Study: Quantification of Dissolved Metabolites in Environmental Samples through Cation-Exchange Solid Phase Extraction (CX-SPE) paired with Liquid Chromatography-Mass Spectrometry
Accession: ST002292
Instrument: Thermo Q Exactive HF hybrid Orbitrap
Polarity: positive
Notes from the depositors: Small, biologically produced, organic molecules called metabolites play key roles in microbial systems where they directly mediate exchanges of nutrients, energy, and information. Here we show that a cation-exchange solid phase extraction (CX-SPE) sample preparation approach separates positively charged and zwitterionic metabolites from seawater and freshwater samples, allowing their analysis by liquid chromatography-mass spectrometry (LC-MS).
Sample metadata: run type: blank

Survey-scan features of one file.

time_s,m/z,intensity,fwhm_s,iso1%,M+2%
358,105.045,1.3e5,10,-,-
363,73.077,1.7e5,96,-,-
377,118.087,1.6e5,5,-,-
381,61.040,2.4e5,15,-,-
384,72.081,2.7e5,183,-,-
385,124.087,8.3e5,296,-,-
385,114.092,1.7e5,106,-,-
386,130.159,2.3e5,32,-,-
390,139.050,1.7e5,18,-,-
394,118.087,2.2e5,17,-,-
395,91.030,2.6e5,13,-,-
402,188.092,2.4e5,19,-,-
405,423.183,5.5e5,323,-,-
405,130.159,2.4e5,19,15,-
405,257.153,1.9e5,16,-,-
405,245.981,1.6e5,12,-,-
406,91.030,2.7e5,15,-,-
406,457.069,1.3e5,11,16,-
406,318.123,1.3e5,13,14,-
409,117.114,1.6e5,76,-,-
417,60.058,2.8e5,54,-,-
417,225.207,1.8e5,132,-,-
417,213.094,1.5e5,11,-,-
418,130.159,2.3e5,52,-,-
420,91.030,2.7e5,151,-,-
421,75.056,2.8e5,114,-,-
421,172.116,1.9e5,249,-,-
435,60.058,3.1e5,11,-,-
435,213.094,1.3e5,7,-,-
436,127.073,2.2e5,28,-,-
440,96.064,1.8e5,54,-,-
441,118.087,2.7e5,47,-,-
441,159.076,1.5e5,559,-,-
444,60.045,4.7e5,70,-,-
445,104.071,5.6e5,135,-,-
449,81.045,1.8e5,59,-,-
449,656.253,1.4e5,85,-,-
451,114.092,1.8e5,72,-,-
454,182.015,2.7e6,17,-,-
454,104.071,5.9e5,6,-,-
